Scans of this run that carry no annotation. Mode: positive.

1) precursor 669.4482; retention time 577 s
90.9726 52
158.9619 118
184.0653 52
226.9447 252
333.1922 163
625.3987 53
629.3537 140
644.0816 56
650.1475 61
667.4125 62
669.4510 999

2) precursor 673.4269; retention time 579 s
129.9839 45
184.0676 373
200.9481 57
226.9456 112
265.9547 98
629.3575 63
669.4506 41
670.4565 195
671.4134 78
671.4656 196
673.4265 999

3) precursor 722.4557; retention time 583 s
146.9752 85
184.0659 336
216.9164 48
226.9435 233
385.2634 70
540.4577 269
541.4640 133
664.4457 253
665.4509 139
719.4877 74
720.4755 60
722.4561 999

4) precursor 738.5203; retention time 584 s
155.0068 15
184.0663 35
226.9445 50
237.2119 19
265.9542 21
311.2491 50
312.2497 17
597.4681 169
598.4722 106
599.4751 15
736.4208 14
736.4785 25
736.7927 131
738.5258 999

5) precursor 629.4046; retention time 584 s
90.9738 65
158.9568 124
218.9132 79
226.9427 159
264.2602 201
447.2914 73
571.3575 135
629.4016 999

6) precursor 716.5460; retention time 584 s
184.0666 55
252.2602 289
264.2599 999
265.2651 216
282.2703 104
506.4768 123
518.4766 339
519.4819 93
520.4869 56
536.4895 193
698.5355 106
699.5417 65
713.4714 106
714.4819 82

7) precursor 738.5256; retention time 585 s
158.9604 21
184.0647 30
203.1770 14
226.9438 45
311.2447 47
312.2534 14
361.2675 14
362.9136 15
597.4705 161
598.4716 70
599.4816 19
735.4919 20
736.7977 131
738.5268 999

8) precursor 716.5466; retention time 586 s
184.0679 131
226.9452 68
252.2627 171
264.2597 999
265.2632 160
272.2424 69
282.2726 157
433.2243 63
518.4761 207
519.4797 100
536.4914 222
698.5334 79
713.4749 152
714.4792 122

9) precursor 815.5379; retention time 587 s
175.1248 18
184.0677 891
185.0700 52
207.9910 46
226.9465 26
233.1717 21
635.4469 33
637.4627 37
759.4291 55
760.4381 24
761.4526 33
812.5012 30
813.4987 26
815.5370 999

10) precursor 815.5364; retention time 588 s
86.0952 20
184.0674 957
185.0689 51
207.9910 23
226.9470 52
635.4440 39
636.4389 25
637.4553 38
759.4293 75
760.4350 27
761.4454 24
812.5094 27
815.5369 999

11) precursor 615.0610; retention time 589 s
158.9579 55
216.9146 46
218.9144 38
226.9421 80
282.2665 55
283.2755 70
300.3000 77
310.3011 40
311.3000 58
433.2729 64
566.5560 40
613.4250 67
615.0610 999

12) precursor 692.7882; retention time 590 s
158.9576 111
184.0673 999
185.0716 70
216.9149 146
226.9451 358
282.2731 98
352.7879 45
352.8817 58
563.3500 52
689.4788 49

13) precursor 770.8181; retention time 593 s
129.9842 32
158.9593 49
184.0672 999
185.0693 32
226.9430 357
265.9548 28
362.9113 67
430.9033 43
627.5123 66
770.8234 174

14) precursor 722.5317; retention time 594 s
146.9760 9
158.9603 8
184.0672 81
216.9187 13
226.9428 32
255.9297 7
472.2956 9
540.4551 11
664.4534 12
665.4496 7
719.4715 15
719.9729 7
720.4561 7
722.5316 999

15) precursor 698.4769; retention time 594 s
119.0817 410
120.0854 47
135.0772 38
184.0672 79
226.9442 51
252.2607 107
264.2598 999
265.2645 175
282.2703 156
502.4828 79
520.4930 213
521.4961 64
653.4200 56
682.5331 80

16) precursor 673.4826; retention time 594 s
119.0824 129
184.0665 65
265.9535 44
333.1904 41
335.2092 78
339.2780 35
391.2399 42
392.2342 32
648.7482 24
649.0762 44
670.4518 94
671.4635 477
671.9059 29
673.4790 999

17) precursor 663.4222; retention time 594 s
90.9755 55
158.9598 55
184.0655 52
226.9445 130
252.8656 63
264.2573 47
320.8587 39
377.2708 40
502.4840 58
520.4887 48
660.3957 96
661.3979 68
661.4621 79
663.4214 999

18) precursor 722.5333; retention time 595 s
184.0674 22
226.9398 7
720.4714 6
722.5328 999

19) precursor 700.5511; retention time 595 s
119.0823 54
184.0673 27
252.2615 94
264.2607 999
265.2636 181
282.2708 153
283.2744 30
490.4831 30
502.4839 68
503.4901 27
520.4936 162
521.4961 67
682.5421 92
683.5435 36

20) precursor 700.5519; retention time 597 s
184.0681 43
226.9438 27
252.2609 110
256.2559 25
264.2607 999
265.2640 187
282.2709 145
502.4843 58
503.4882 26
520.4944 148
521.4993 48
682.5420 76
683.5440 27
697.4819 28

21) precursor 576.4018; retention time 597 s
158.9588 66
164.9167 64
307.1022 244
308.1024 58
363.1616 999
364.1649 261
365.1613 48
419.2215 636
420.2282 137
475.2846 302
476.2892 48
520.3401 66
573.4946 58
574.3992 48

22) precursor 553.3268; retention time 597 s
90.9769 80
142.9349 131
158.9583 72
216.9154 110
226.9431 77
441.2040 161
442.2070 57
497.2634 999
498.2710 374
499.2728 55
550.6121 376
551.3533 67
551.6161 195
551.6697 52

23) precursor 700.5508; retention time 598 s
184.0683 79
226.9453 72
252.2615 130
256.2553 28
264.2609 999
265.2643 220
282.2716 151
490.4893 26
502.4836 64
504.4970 29
520.4926 143
521.4973 72
682.5392 75
697.4593 31

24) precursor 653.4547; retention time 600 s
90.9733 48
158.9580 89
216.9162 60
226.9442 137
243.9351 41
252.8669 60
317.2012 197
318.2058 58
373.2278 40
634.0679 47
649.7461 49
650.4274 80
651.4271 130
653.4544 999

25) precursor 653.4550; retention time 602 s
158.9589 65
216.9162 78
226.9441 236
243.9389 83
317.1999 223
318.2027 82
373.2235 69
634.4012 58
649.7559 68
650.0869 115
650.4068 66
650.7341 80
651.4266 155
653.4556 999

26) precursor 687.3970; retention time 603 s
90.9752 23
145.0985 55
184.0680 999
185.0688 28
216.9151 54
218.9152 27
226.9420 93
668.1620 46
683.7701 50
684.1124 42
684.7451 37
685.4125 37
685.5045 29
687.3938 740

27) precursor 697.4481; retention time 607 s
90.9768 83
158.9601 185
184.0663 278
200.9444 58
218.9130 67
226.9448 371
264.2604 146
294.9379 67
679.4493 60
695.4622 127
697.4474 999

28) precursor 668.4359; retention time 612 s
90.9744 51
129.9850 36
158.9594 222
200.9438 46
226.9444 447
265.9563 54
362.9151 67
653.4570 42
668.4346 999

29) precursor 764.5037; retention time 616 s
109.0993 38
131.0835 47
158.9591 59
216.9178 111
226.9452 210
239.2277 48
354.2729 47
362.9203 43
623.4869 999
624.4877 480
625.4933 100
760.8221 55
761.1459 97
761.4941 61

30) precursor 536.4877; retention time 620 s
129.9859 46
250.2460 110
251.2451 21
256.2571 22
262.2466 999
263.2490 188
264.2541 41
280.2541 136
281.2579 33
518.4777 26

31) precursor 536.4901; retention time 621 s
129.9848 41
250.2462 127
251.2494 25
262.2460 999
263.2493 177
264.2556 27
280.2575 157
281.2618 26
518.4844 32

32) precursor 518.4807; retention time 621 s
90.9747 158
107.9639 50
158.9598 193
175.9469 46
216.9133 54
226.9459 203
250.2429 85
262.2469 999
263.2487 221
280.2561 175
516.4591 77

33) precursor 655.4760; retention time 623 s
90.9732 36
158.9596 99
216.9174 102
226.9460 165
255.9302 29
317.1995 180
318.2007 50
339.2681 30
373.2271 66
653.4316 45
653.7560 62
655.4769 999

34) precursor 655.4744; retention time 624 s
90.9740 60
158.9601 238
216.9159 128
226.9468 150
265.9550 72
317.1986 154
318.2012 83
339.2810 34
373.2252 134
653.4509 47
653.7593 41
655.4735 999

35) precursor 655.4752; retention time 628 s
90.9741 19
129.9839 21
158.9601 40
216.9152 26
226.9464 39
317.2010 279
318.2032 54
319.2169 16
339.2802 43
373.2248 74
374.2380 17
653.4392 22
653.7616 21
655.4744 999

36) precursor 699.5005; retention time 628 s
158.9580 74
226.9460 235
341.2978 86
359.2117 190
415.2294 81
696.7849 71
697.1032 86
697.1866 54
697.4485 111
699.5016 999

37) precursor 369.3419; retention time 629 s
95.0834 329
105.0679 221
107.0829 193
109.0986 278
119.0820 214
133.0985 309
135.1135 418
147.1133 999
149.1295 248
161.1286 632
162.1326 152
175.1433 235
215.1741 176
369.3449 287

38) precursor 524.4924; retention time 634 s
184.0698 35
238.2482 137
250.2471 999
251.2497 155
264.2638 89
268.2544 177
269.2628 77
282.2726 29
522.5859 29

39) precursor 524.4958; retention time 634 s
238.2465 129
250.2484 999
251.2501 219
252.2545 28
256.2581 25
264.2633 74
268.2581 153
269.2618 26
282.2766 23

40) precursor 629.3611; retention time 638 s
90.9742 159
158.9600 248
216.9192 105
218.9151 152
226.9470 422
255.9279 55
319.2252 63
626.4025 57
627.4222 79
627.5163 62
629.3592 999

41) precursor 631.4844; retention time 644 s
158.9614 402
226.9471 819
418.2441 143
474.3040 815
475.3046 304
530.3660 843
531.3690 255
586.4271 689
587.4337 275
628.7488 859
629.0833 999
629.4194 626
629.7528 299
631.4854 83

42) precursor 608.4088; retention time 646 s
90.9769 43
129.9848 117
158.9611 52
197.9706 58
198.9769 23
200.9486 91
216.9189 18
226.9463 107
265.9545 153
336.9226 17
605.3945 40
608.4087 999

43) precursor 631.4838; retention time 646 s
90.9749 123
158.9607 365
226.9480 819
474.3019 235
475.3071 109
530.3651 282
586.4272 210
587.4336 112
628.7485 713
629.0847 999
629.4169 576
629.5541 86
629.7552 315
631.4776 86

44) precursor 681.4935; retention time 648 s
158.9607 71
216.9165 85
226.9463 71
341.2025 219
342.2008 36
343.2157 38
397.2210 47
398.2339 57
677.7789 137
678.1160 155
678.4562 128
678.7853 56
679.4547 62
681.4938 999

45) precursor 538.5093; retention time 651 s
129.9857 60
158.9610 22
252.2635 136
253.2645 23
256.2587 24
264.2640 999
265.2663 244
266.2701 33
282.2743 175
283.2769 25
520.5001 44

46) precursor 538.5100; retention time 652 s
252.2639 111
253.2672 22
264.2637 999
265.2670 200
282.2737 159
283.2773 31
520.4995 29

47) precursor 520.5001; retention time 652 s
252.2652 104
264.2641 999
265.2682 194
282.2731 153
283.2760 32
520.4972 25

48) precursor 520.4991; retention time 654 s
252.2638 126
253.2669 29
264.2636 999
265.2682 221
282.2735 194
283.2751 33
520.5021 25

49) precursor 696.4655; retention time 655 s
158.9615 28
216.9216 44
226.9464 127
560.4919 999
561.4946 333
562.5001 70
678.4342 26
693.4739 28

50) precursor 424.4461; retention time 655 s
172.1697 36
200.1971 69
256.2603 51
424.4444 999

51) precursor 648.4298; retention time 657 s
129.9847 42
158.9609 80
226.9472 114
242.9295 31
265.9564 34
648.4324 999

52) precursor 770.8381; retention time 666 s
90.9729 72
129.9856 47
158.9621 161
226.9478 999
227.9526 34
228.9519 32
265.9589 109
294.9366 95
362.9210 218
430.9077 148
498.8980 39
739.4729 22

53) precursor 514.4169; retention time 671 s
90.9751 52
107.9635 28
158.9627 103
226.9482 39
243.9315 26
256.2617 26
262.1365 86
263.1428 32
514.4185 999

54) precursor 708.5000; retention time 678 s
129.9857 54
226.9485 122
265.9588 116
439.1975 87
495.2606 511
496.2620 163
551.3231 855
552.3268 306
607.3836 999
608.3887 421
609.3914 56
663.4447 813
664.4459 394
665.4573 87

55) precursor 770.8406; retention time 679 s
90.9775 47
129.9857 33
158.9615 131
226.9479 999
227.9538 45
265.9574 83
294.9369 66
362.9209 265
430.9091 94
727.4555 33
746.4995 33

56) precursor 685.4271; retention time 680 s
685.4271 999

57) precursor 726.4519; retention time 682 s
685.4268 999
686.4293 488
687.4327 108

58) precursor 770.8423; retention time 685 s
158.9612 157
164.0059 27
226.9477 999
227.9521 23
265.9603 50
294.9361 74
362.9224 191
363.9230 20
430.9113 105
487.2127 23
727.4624 48

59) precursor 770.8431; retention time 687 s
90.9765 46
120.9624 29
129.9889 36
158.9618 166
164.0086 42
226.9486 999
227.9460 22
265.9608 76
294.9380 58
362.9209 265
363.9234 40
430.9073 173
727.4562 78
728.4672 49

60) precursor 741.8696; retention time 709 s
90.9750 113
129.9866 151
158.9646 226
197.9726 107
226.9493 849
265.9603 999
266.9604 98
304.9659 66
313.2704 141
362.9265 115
401.9294 191
469.9252 106
599.4994 340
600.5051 99

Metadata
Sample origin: Mus musculus
Instrument: impact
Preparation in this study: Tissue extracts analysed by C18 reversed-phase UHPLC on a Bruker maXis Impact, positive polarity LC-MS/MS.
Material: uterus
Method: C18 RP-UHPLC positive maXis Impact
Accession: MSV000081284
